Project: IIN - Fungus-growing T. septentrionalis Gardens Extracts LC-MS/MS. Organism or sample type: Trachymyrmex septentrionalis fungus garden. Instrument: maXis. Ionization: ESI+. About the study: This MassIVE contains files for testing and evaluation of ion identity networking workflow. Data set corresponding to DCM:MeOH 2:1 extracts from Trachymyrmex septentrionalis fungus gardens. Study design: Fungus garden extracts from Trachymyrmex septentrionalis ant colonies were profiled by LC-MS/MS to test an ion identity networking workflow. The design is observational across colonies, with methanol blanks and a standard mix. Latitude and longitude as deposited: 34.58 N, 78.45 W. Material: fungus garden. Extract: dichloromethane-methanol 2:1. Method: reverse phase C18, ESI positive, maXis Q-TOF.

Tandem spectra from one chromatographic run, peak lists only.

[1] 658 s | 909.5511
INTENSE, above 40% of base peak	909.553
MODERATE, 10-40%	117.967,207.026,260.998,296.025,336.993,341.024,361.031,429.093,437.200,476.215,679.391,757.422,771.188,832.571,839.382,879.538
FAINT, below 10%	204.150,282.050,300.055,355.067,431.083,480.259,539.231,540.191,540.240,619.493,687.513,759.599,811.987,845.390,866.544,872.992,874.622,907.260,907.545

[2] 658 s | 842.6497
INTENSE, above 40% of base peak	842.652
MODERATE, 10-40%	272.041,302.375,307.057,396.277,425.021,503.193,503.242,504.249,565.253,588.325,643.415,706.614,723.631,730.515,840.631
FAINT, below 10%	315.192,357.028,506.413,521.249,566.229,581.043,582.008,588.408,608.037,611.396,613.430,643.051,691.476,706.505,729.519,743.536,744.696,759.470,797.465,840.506

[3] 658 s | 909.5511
INTENSE, above 40% of base peak	909.553
MODERATE, 10-40%	150.046,239.058,267.154,341.016,372.975,430.084,539.216,748.292,873.041
FAINT, below 10%	188.913,216.928,225.045,248.859,267.191,276.112,302.152,317.126,342.010,416.019,429.081,432.091,454.236,523.217,536.949,553.196,587.275,627.243,630.477,681.494,739.724,827.906,839.678,843.645,867.531,906.648

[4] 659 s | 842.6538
INTENSE, above 40% of base peak	565.247,842.655
MODERATE, 10-40%	247.174,323.222,504.247,505.238,521.253,565.330,566.261,840.631
FAINT, below 10%	146.915,371.054,376.258,423.076,449.194,478.327,479.262,483.308,503.230,506.275,564.211,565.899,591.963,613.466,635.605,664.619,675.626,707.053,725.388,730.475,730.528,740.447,758.512,759.495,813.758,840.499

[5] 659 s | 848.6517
INTENSE, above 40% of base peak	848.649
MODERATE, 10-40%	189.165,204.990,213.995,229.167,242.872,261.079,270.115,340.680,351.214,373.041,431.213,470.158,479.331,504.256,530.389,566.250,715.050,715.578,717.452,717.612,733.492,739.417,789.600,844.004,845.625,846.681
FAINT, below 10%	369.229,497.366,767.389,789.777,807.059,810.971,811.969,846.609,847.047

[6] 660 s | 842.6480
INTENSE, above 40% of base peak	842.637
MODERATE, 10-40%	503.260,504.260,840.638
FAINT, below 10%	118.966,209.065,261.056,279.224,301.049,477.307,503.234,546.003,559.430,562.003,565.286,566.232,566.272,566.312,585.437,600.405,608.520,618.383,682.987,717.396,728.504,730.524,731.444,731.510,740.530,749.385,759.472,783.633,786.020,822.578,839.589,840.498

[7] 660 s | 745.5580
INTENSE, above 40% of base peak	195.004,745.557
MODERATE, 10-40%	633.433,633.471,634.438,743.494
FAINT, below 10%	195.064,196.005,219.006,299.254,306.277,336.246,393.180,491.052,512.160,521.302,522.298,523.308,551.487,552.513,574.458,603.914,607.108,613.366,635.445,675.552,679.568,681.278,703.492,713.448,718.207,728.586,742.528,743.544,743.615,743.686

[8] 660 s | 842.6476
INTENSE, above 40% of base peak	842.645
MODERATE, 10-40%	297.095,477.314,538.354,565.239,730.526,731.513,840.611,840.679
FAINT, below 10%	236.045,313.186,335.164,423.096,468.411,472.296,503.236,511.278,521.259,529.029,567.234,614.483,664.633,682.999,693.974,706.517,732.528,772.579,775.487,775.807,785.603,786.576,798.336,839.495,839.593,839.648,840.495

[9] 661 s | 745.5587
INTENSE, above 40% of base peak	745.560
MODERATE, 10-40%	195.006,633.433,634.433
FAINT, below 10%	123.127,195.052,217.113,221.059,235.246,268.963,280.262,354.274,408.377,409.189,417.311,461.214,489.036,503.316,505.053,510.997,521.305,522.320,551.514,552.518,565.504,589.557,591.498,633.332,635.460,669.536,676.576,677.577,681.279,704.975,743.564,743.620

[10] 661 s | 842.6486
INTENSE, above 40% of base peak	842.645
MODERATE, 10-40%	730.510,731.531,840.623
FAINT, below 10%	177.054,324.065,409.189,420.151,440.961,474.159,477.340,478.235,506.264,542.297,542.479,545.392,565.264,598.349,611.633,616.374,617.505,625.413,673.245,674.453,676.590,703.544,707.193,734.519,747.270,756.357,758.971,778.996,782.625,817.617,839.492,840.535

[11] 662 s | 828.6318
INTENSE, above 40% of base peak	391.279,828.641
MODERATE, 10-40%	392.284,458.275,825.486
FAINT, below 10%	129.982,136.079,166.100,255.015,261.239,262.269,267.152,279.152,321.206,349.227,355.144,370.181,378.282,392.198,407.281,502.472,506.308,511.087,575.397,577.428,611.472,642.989,690.664,701.270,705.523,716.523,725.014,758.474,759.438,761.598,824.550

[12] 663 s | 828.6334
INTENSE, above 40% of base peak	391.283,828.631
MODERATE, 10-40%	165.089,191.176,222.161,266.149,269.095,351.243,378.277,384.342,393.291,575.430,576.437,625.277,676.489,678.936,689.397,826.125,826.451
FAINT, below 10%	194.126,267.165,299.057,333.120,393.355,535.395,590.454,631.448,664.933,677.954,720.708,741.496,744.571,761.574,825.503,825.745,826.388

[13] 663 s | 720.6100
INTENSE, above 40% of base peak	717.439,720.608
MODERATE, 10-40%	142.948,148.012,250.075,290.904,461.202,467.309,633.034,654.530,717.567,718.449
FAINT, below 10%	191.006,220.073,228.074,239.227,408.428,418.907,433.309,437.202,438.192,439.207,452.235,462.219,474.343,481.817,586.292,598.500,599.504,619.483,637.924,654.401,714.495,717.373,718.516,718.573

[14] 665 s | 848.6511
INTENSE, above 40% of base peak	846.642,848.654
MODERATE, 10-40%	106.970,147.117,190.974,285.013,367.215,520.335,675.495,735.525,787.601,844.539,845.661,846.549
FAINT, below 10%	287.199,305.208,409.113,449.268,455.825,494.870,509.271,509.977,601.878,603.491,604.430,715.536,715.591,724.949,734.508,751.134,755.562,763.944,767.505,844.652,845.611,846.738

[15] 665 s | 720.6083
INTENSE, above 40% of base peak	720.611
MODERATE, 10-40%	142.945,176.994,179.031,180.033,221.038,229.061,286.976,287.153,374.294,437.221,437.320,443.108,461.198,462.212,469.208,520.736,527.402,546.455,547.075,604.522,645.626,655.515,655.568,717.448,717.610,718.132,718.436,718.678
FAINT, below 10%	214.918,484.182,530.492,610.972,656.523,675.458,718.604

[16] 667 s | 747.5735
INTENSE, above 40% of base peak	747.575
MODERATE, 10-40%	635.452
FAINT, below 10%	107.964,109.101,148.958,178.090,191.180,194.997,195.063,203.041,225.999,229.199,235.105,242.068,288.162,406.298,411.207,491.352,521.303,523.324,524.321,551.499,551.546,561.242,633.428,634.456,635.567,636.453,637.437,664.509,689.557,706.147,744.582,745.409,745.486,745.562

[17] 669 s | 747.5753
INTENSE, above 40% of base peak	745.562,747.575
MODERATE, 10-40%	195.000,551.504,633.431,634.432,635.437
FAINT, below 10%	176.995,178.009,179.181,193.190,211.027,281.912,343.210,347.216,393.173,409.181,411.184,464.411,477.355,503.285,505.312,521.306,523.328,552.482,559.038,634.477,636.460,637.464,660.276,676.586,681.259,704.974,726.852,744.152,745.445

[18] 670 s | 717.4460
INTENSE, above 40% of base peak	717.445
MODERATE, 10-40%	117.957,120.963,142.946,184.898,191.992,232.909,297.087,312.217,317.221,375.254,412.978,415.321,433.698,437.203,438.203,461.213,462.208,467.130,479.939,483.163,511.007,522.797,523.494,581.005,597.471,599.518,715.436
FAINT, below 10%	261.002,319.239,433.852,489.019,540.749,619.483,621.476,714.573

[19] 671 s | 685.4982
INTENSE, above 40% of base peak	617.510,618.521
FAINT, below 10%	210.980,211.070,212.977,273.250,298.290,364.213,383.320,405.090,426.803,491.434,549.031,552.404,563.600,601.366,603.000,611.379,616.551,617.422,617.922,619.503,623.482,637.266,648.959,682.577,683.254,683.345,683.426,683.646,683.958,685.498

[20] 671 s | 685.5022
INTENSE, above 40% of base peak	617.507,618.516
MODERATE, 10-40%	127.152,156.986,167.109,301.209,313.289,527.550,545.855,563.493,619.515,622.019,682.564,683.562
FAINT, below 10%	158.967,164.009,261.132,301.008,327.225,375.244,408.126,450.988,549.296,564.090,581.254,583.297,592.533,593.393,600.477,620.144,622.970,640.426,666.651,682.631,683.295,683.431

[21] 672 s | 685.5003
INTENSE, above 40% of base peak	617.514
MODERATE, 10-40%	132.093,155.009,164.899,169.120,174.143,176.062,264.204,274.183,330.143,426.301,460.327,464.000,495.351,563.506,618.501,625.007,641.023,681.270,681.343,683.315,683.522
FAINT, below 10%	283.257,315.265,316.167,493.055,505.344,550.971,585.482,591.295,597.386,619.536,630.558,647.019,682.509,683.572

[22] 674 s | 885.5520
INTENSE, above 40% of base peak	885.549
FAINT, below 10%	155.178,250.953,265.897,286.039,309.919,398.829,451.308,468.349,470.357,482.211,515.245,542.966,547.263,577.261,582.983,583.263,597.901,607.260,625.263,649.048,711.054,717.434,743.478,747.195,748.288,749.257,787.691,814.534,825.548,840.996,844.872,855.612,881.467,882.613,883.492

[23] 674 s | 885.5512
INTENSE, above 40% of base peak	885.554
MODERATE, 10-40%	881.586
FAINT, below 10%	173.041,194.888,195.080,261.060,281.025,321.140,345.069,386.857,460.234,473.258,484.045,515.241,556.060,558.023,575.280,576.267,582.339,609.277,620.465,667.387,678.994,683.436,749.248,774.037,775.451,786.630,788.687,825.537,826.515,841.599,843.541,882.967,883.391,883.675

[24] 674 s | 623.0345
INTENSE, above 40% of base peak	539.999,623.037
MODERATE, 10-40%	272.939,289.933,291.980,331.002,331.951,333.002,351.965,353.959,395.967,475.992,477.982,493.597,540.150,558.050
FAINT, below 10%	112.001,215.127,254.255,267.943,292.988,331.990,354.964,369.984,373.974,416.977,443.259,446.009,458.082,486.972,498.981,538.540,540.996,559.469,620.370,621.431

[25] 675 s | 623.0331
INTENSE, above 40% of base peak	413.975,477.988,540.002,623.027
MODERATE, 10-40%	248.981,250.912,274.927,311.940,331.944,371.968,393.979,455.978,475.995,478.981,558.021,559.004
FAINT, below 10%	119.953,149.952,209.973,227.980,254.926,287.922,290.014,311.973,329.952,332.988,349.046,351.969,352.951,414.960,416.039,562.979,579.278,620.365,620.464,621.449

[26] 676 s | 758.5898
INTENSE, above 40% of base peak	690.596,691.604
MODERATE, 10-40%	115.967,179.105,207.134,233.042,245.119,261.202,301.194,430.370,463.297,621.485,692.591,695.678,756.990
FAINT, below 10%	164.012,180.982,181.090,184.063,318.989,335.033,347.226,369.332,391.280,445.350,481.239,524.976,589.438,617.370,625.251,672.974,676.576,687.045,717.008,721.034,755.461

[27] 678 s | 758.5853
INTENSE, above 40% of base peak	690.598,691.601
MODERATE, 10-40%	692.607,756.517
FAINT, below 10%	162.983,184.955,194.998,237.131,267.157,289.237,292.913,308.194,318.189,338.268,378.282,470.354,479.217,492.999,502.498,557.512,573.325,575.429,605.945,690.809,691.018,691.525,705.818,712.558,712.585,713.546,713.589,718.562,726.557,755.457,756.621,756.986

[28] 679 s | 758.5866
INTENSE, above 40% of base peak	690.599,691.604
MODERATE, 10-40%	212.977,269.149,599.487,621.495,692.621,693.600,756.490
FAINT, below 10%	106.964,111.108,184.072,185.113,209.114,215.031,254.060,261.179,309.154,315.078,352.136,378.275,397.389,410.057,416.303,449.325,459.349,477.246,503.215,517.083,563.492,563.522,591.466,673.932,691.503,699.598,702.593

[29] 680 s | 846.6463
INTENSE, above 40% of base peak	846.637
MODERATE, 10-40%	734.516,734.584,843.739,844.561
FAINT, below 10%	133.102,156.961,198.039,205.137,239.243,251.011,307.079,322.999,368.976,411.106,422.973,428.227,443.377,452.351,460.985,470.668,477.337,490.984,569.908,591.026,595.551,623.364,633.520,708.058,716.525,735.525,736.514,776.719,815.049,843.653,844.081

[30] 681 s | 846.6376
INTENSE, above 40% of base peak	846.643
MODERATE, 10-40%	683.452,725.002,734.520
FAINT, below 10%	162.988,216.180,217.105,226.909,226.949,250.207,256.031,283.278,303.187,344.251,354.168,433.312,494.335,504.120,534.019,577.233,601.525,604.457,633.451,690.581,711.513,729.418,762.617,778.469,781.555,783.012,787.605,797.439,803.333,810.418,843.747,844.618

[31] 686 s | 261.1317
INTENSE, above 40% of base peak	261.130
MODERATE, 10-40%	95.076,180.992,202.114,206.112,210.875
FAINT, below 10%	156.080,172.111,246.905

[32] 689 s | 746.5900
INTENSE, above 40% of base peak	195.003,678.599,679.598
MODERATE, 10-40%	158.962,186.994,279.077,301.217,327.143,328.288,401.303,433.230,447.264,473.438,475.244,511.162,513.004,551.495,571.696,665.504,680.608,700.524,705.609,743.527,744.182,744.476,744.828,745.008,746.584
FAINT, below 10%	159.965,368.983,520.445,543.616,576.532,607.469,641.569,659.600

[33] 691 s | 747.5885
INTENSE, above 40% of base peak	195.003,678.599,679.591
MODERATE, 10-40%	337.329,355.115,423.370,551.489,573.491,615.494,620.234,679.006,679.553,689.000,703.421,744.151,745.160,745.543,745.739
FAINT, below 10%	158.963,167.995,184.069,328.107,353.189,412.337,459.033,476.051,492.324,593.041,635.477,659.303,676.294,677.401,681.295,744.477,745.299,745.365

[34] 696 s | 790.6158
INTENSE, above 40% of base peak	722.627,723.628
MODERATE, 10-40%	420.267
FAINT, below 10%	120.989,191.037,221.227,322.248,357.145,363.271,369.145,373.244,402.251,417.043,421.272,426.880,522.996,628.256,650.590,657.430,705.360,718.616,721.686,722.143,722.729,722.831,724.640,747.012,787.590,788.609

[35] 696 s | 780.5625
INTENSE, above 40% of base peak	184.073
MODERATE, 10-40%	129.988,185.077,505.324,719.997,722.631,777.585
FAINT, below 10%	127.025,199.075,208.001,263.092,355.055,356.081,364.896,365.190,411.943,501.007,512.134,527.346,566.969,581.457,587.525,621.468,649.337,741.010,778.396,778.500

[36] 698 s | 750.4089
INTENSE, above 40% of base peak	709.380,711.382
MODERATE, 10-40%	710.381
FAINT, below 10%	185.993,195.005,196.013,205.190,316.195,353.224,356.155,412.051,438.240,461.042,461.118,505.229,542.983,551.486,581.050,616.575,641.442,676.168,681.247,692.480,694.350,709.313,710.502,712.400,733.487,746.640,746.690,747.285,747.503,747.578,747.633,747.702,748.493

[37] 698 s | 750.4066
INTENSE, above 40% of base peak	709.379,710.382
MODERATE, 10-40%	711.378,712.382
FAINT, below 10%	197.011,746.639,747.495,748.628

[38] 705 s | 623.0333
INTENSE, above 40% of base peak	477.994,540.009,558.023,623.029
MODERATE, 10-40%	103.990,115.088,140.973,158.971,170.118,170.940,206.973,210.913,222.939,244.924,280.284,289.944,290.930,331.952,336.935,349.963,351.961,352.935,371.943,371.964,393.956,407.338,413.981,415.973,434.969,457.967,475.998,541.011,542.016,606.597,621.387,621.420

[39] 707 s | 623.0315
INTENSE, above 40% of base peak	477.991,540.013,558.015,623.032
MODERATE, 10-40%	147.020,165.164,167.941,206.989,227.930,269.926,285.955,289.006,291.940,353.956,369.963,413.970,429.280,455.992,458.000,470.932,475.997,477.006,519.984,532.324,540.198,541.045,559.033,620.370,621.395
FAINT, below 10%	212.927,256.998,333.944,415.317,458.279,538.944,600.974

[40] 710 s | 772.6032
INTENSE, above 40% of base peak	704.615,705.623
MODERATE, 10-40%	706.625
FAINT, below 10%	123.124,134.019,144.102,172.981,175.016,176.064,214.950,291.194,299.127,347.178,381.217,430.953,567.221,568.206,597.186,702.609,704.400,705.461,705.789,726.636,729.468,769.032,771.052
